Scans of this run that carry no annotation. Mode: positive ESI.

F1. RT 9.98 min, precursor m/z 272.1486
mz:
107.0579,122.0813,134.0995,142.0623,142.0860,146.0558,147.0617,148.0845,148.1107,149.0703,150.0525,158.0638,172.0738,174.0550,175.0617,177.0710,186.1225,188.0632,188.0885,190.1115,195.1301,213.0840,230.1327,231.1341,233.2526,253.1392,254.1016,270.1638
relative abundance:
21,28,21,22,33,25,51,47,27,18,19,16,39,23,100,23,26,31,28,30,28,27,57,37,31,27,24,36

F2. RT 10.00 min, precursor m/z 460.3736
mz:
87.0340,93.0682,97.0277,101.0536,119.0753,154.0800,177.9395,179.0657,188.8689,232.1424,242.2794,250.2531,255.1291,264.1007,275.1365,286.2334,291.1194,299.2254,307.1765,319.2150,379.1882,394.3450,416.2223,418.3254,420.2268,420.3368,457.3423,460.3708
relative abundance:
10,13,9,9,13,13,17,8,8,12,10,7,12,15,11,12,14,10,11,16,8,7,11,40,7,7,11,100

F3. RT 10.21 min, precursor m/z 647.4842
mz:
86.0912,87.0345,99.0736,108.0852,120.0847,132.0979,175.1460,241.1990,250.2514,252.2397,252.2713,264.2688,265.2738,269.2575,274.6931,282.2814,289.2870,291.1598,313.2659,335.2190,336.2324,363.2273,475.3490,616.5858,644.4688,644.5172,645.4700,647.4874
relative abundance:
8,8,8,8,8,11,8,9,8,9,8,39,12,8,9,10,7,9,8,13,15,8,8,9,9,11,12,100

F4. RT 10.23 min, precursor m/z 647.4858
mz:
91.0543,125.0895,147.1136,150.1358,184.8829,211.1100,224.1534,228.1294,252.2638,261.2214,264.2687,265.2621,270.2888,282.2748,328.2152,333.2016,335.2171,391.2379,392.2768,410.2552,412.3558,419.3813,437.1777,601.6501,604.5501,631.6105,645.4659,647.4878
relative abundance:
5,5,5,5,5,5,5,11,10,6,20,6,7,10,6,10,21,11,5,5,5,6,5,6,5,6,9,100

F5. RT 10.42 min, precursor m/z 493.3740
mz:
133.0812,162.9949,176.0640,195.0934,196.0971,206.2070,225.0965,253.0371,254.0311,289.7650,303.1856,309.1008,309.1476,363.7740,366.1680,391.2553,405.3199,405.3770,406.3220,407.3282,421.2269,433.3190,434.3195,451.3283,451.3835,452.3347,478.4943,493.3747
relative abundance:
15,11,12,11,12,10,11,22,12,11,10,16,14,14,19,10,100,11,27,12,20,81,40,32,12,14,12,18

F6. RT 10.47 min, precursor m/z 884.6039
mz:
105.1068,133.0981,152.1153,175.9437,180.0334,184.0717,228.1654,231.1449,265.9724,268.0025,269.2439,272.8703,282.9011,305.9809,306.9792,307.0244,342.2974,598.5723,635.4702,687.4730,747.5090,755.4709,756.5626,783.2106,796.5637,806.1248,868.7273,884.5999
relative abundance:
17,19,15,14,12,14,17,21,13,14,17,20,18,46,13,16,14,14,13,14,16,13,24,17,13,14,13,100

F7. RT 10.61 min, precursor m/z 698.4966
mz:
60.9625,85.0977,87.0379,90.9688,91.0484,117.0902,119.0806,120.0846,129.0561,133.0680,135.0766,151.1408,156.1006,184.0713,199.1076,241.1951,254.2794,269.2402,272.9191,340.2879,355.3470,367.2913,369.1147,385.2869,405.2848,695.4751,695.6299,698.4982
relative abundance:
13,18,23,12,12,12,100,51,14,18,23,11,13,51,15,15,16,17,12,12,12,12,11,22,12,16,24,14

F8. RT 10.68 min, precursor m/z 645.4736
mz:
120.0848,177.1124,177.1619,211.0817,264.2621,279.2259,282.2771,300.2979,314.2605,334.2142,335.2233,340.3738,377.2076,392.2148,430.3227,439.3513,459.3713,507.3457,526.4724,535.3069,574.1548,589.4814,592.5142,599.5471,643.4591,643.5320,643.6102,645.4722
relative abundance:
15,12,14,14,18,16,12,12,12,14,12,14,12,17,13,13,14,15,15,13,12,13,12,12,19,14,14,100

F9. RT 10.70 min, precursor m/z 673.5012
mz:
97.0964,115.0491,117.0859,119.0836,120.0777,124.0752,133.0816,239.2293,274.1718,277.2151,333.0547,335.2096,351.2516,369.0268,383.0428,390.2313,391.2477,422.1371,505.3925,508.5127,532.4180,532.4531,570.5438,577.5487,613.1576,629.4249,671.4896,673.4958
relative abundance:
17,14,13,17,15,14,12,13,15,13,13,28,12,12,12,17,22,21,12,20,14,15,16,13,13,12,54,100

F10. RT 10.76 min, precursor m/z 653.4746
mz:
102.0898,105.0660,111.0837,119.0800,135.1124,167.0434,187.1332,205.0991,226.9584,234.1162,242.9336,245.2257,247.2471,264.2662,265.2741,280.2923,282.2725,313.2945,317.2073,355.2274,378.3616,391.2102,397.2096,602.6205,650.4474,650.4885,651.4567,653.4669
relative abundance:
12,12,13,13,12,12,11,13,11,11,13,11,12,100,12,13,49,15,25,12,13,11,13,12,13,13,12,40

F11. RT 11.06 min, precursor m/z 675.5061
mz:
87.0320,123.0825,133.0888,203.1213,208.1242,215.8462,217.0980,273.1677,307.2282,339.2935,403.2165,412.2484,420.2383,422.3610,439.1643,441.4962,514.4003,521.4534,549.3134,585.3841,605.4345,618.4732,672.4894,672.6364,673.3183,673.5024,673.6539,675.5138
relative abundance:
13,12,20,17,13,16,13,18,14,13,17,15,14,13,16,15,12,13,17,15,13,14,20,15,13,13,37,100

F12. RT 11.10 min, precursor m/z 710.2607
mz:
90.9756,97.0983,121.0971,125.0669,164.0199,185.0690,227.1989,247.8753,435.1110,504.0839,585.8621,611.5337,641.5097,642.5247,643.5075,652.2179,653.4595,667.2349,668.2440,669.2321,669.3469,670.2362,670.7899,671.2209,685.2495,707.5107,707.6322,708.2780
relative abundance:
16,12,14,11,15,11,13,15,13,12,15,11,33,17,13,18,11,100,50,73,15,53,14,21,19,21,13,17

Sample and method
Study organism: Homo sapiens
MS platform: maXis
Preparation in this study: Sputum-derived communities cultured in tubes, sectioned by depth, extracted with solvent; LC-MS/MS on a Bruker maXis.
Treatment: untreated
Material: sputum culture section
Title: 3D WinCF Tubes
